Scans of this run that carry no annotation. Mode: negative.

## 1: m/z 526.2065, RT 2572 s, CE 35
strong (>30%): 451.9485 458.1259 480.2602 482.7950 495.9692 496.7260 508.5029
medium (5-30%): 359.0429 437.6650 480.9451

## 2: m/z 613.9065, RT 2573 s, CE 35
strong (>30%): 567.6843 591.1878 595.6298
medium (5-30%): 278.8586 427.3569 461.5211 540.0579 553.0614 561.3675 569.3717

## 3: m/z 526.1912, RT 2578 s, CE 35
strong (>30%): 480.1829 507.7708
medium (5-30%): 430.1721 453.8275 458.1444 469.2410 481.0737 481.8077 490.3239 494.1577

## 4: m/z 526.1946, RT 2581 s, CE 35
strong (>30%): 183.1897 292.0153 429.8315 458.9551 479.9576 480.8273 482.2947 485.6927 503.9395 518.0409

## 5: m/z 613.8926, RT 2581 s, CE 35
strong (>30%): 468.1134 518.1181 567.7214 595.4636
medium (5-30%): 289.3083 534.3228 545.7355 565.4323 570.4968 596.2479

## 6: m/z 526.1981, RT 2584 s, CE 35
strong (>30%): 507.9442
medium (5-30%): 368.0267 379.7926 466.3813 479.5741 480.2546 482.0947 509.0980 512.3214 516.9916

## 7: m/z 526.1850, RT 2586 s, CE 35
strong (>30%): 267.1036 397.1267 412.3020 463.7048 480.0535 502.5971 508.1573
medium (5-30%): 378.2598 483.3144 512.9664

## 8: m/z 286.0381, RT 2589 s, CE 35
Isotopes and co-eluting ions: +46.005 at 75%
strong (>30%): 242.1082
medium (5-30%): 268.0614
weak (<5%): 267.2576

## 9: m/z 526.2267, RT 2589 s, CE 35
strong (>30%): 480.6783 507.8949 516.1377
medium (5-30%): 338.8176 458.8976 472.9694 479.8511 482.3083 506.2059 508.5452

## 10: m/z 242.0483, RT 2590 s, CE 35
strong (>30%): 168.1675 194.0305 222.0893 224.0407
medium (5-30%): 192.1003 195.9378 197.2348 197.9301 212.0540 236.0845

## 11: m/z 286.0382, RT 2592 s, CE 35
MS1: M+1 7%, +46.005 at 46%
strong (>30%): 242.0773
weak (<5%): 267.1464 268.1239

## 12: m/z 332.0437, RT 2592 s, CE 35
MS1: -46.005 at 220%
strong (>30%): 286.0419
medium (5-30%): 241.9889 313.2984 313.9819 316.9089
weak (<5%): 242.8123 271.1410 272.2978 274.1932 285.2408

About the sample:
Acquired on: LTQ-FT (Thermo Fisher Scientific)
Run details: blank injection
Data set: LC-MS analysis of parsley
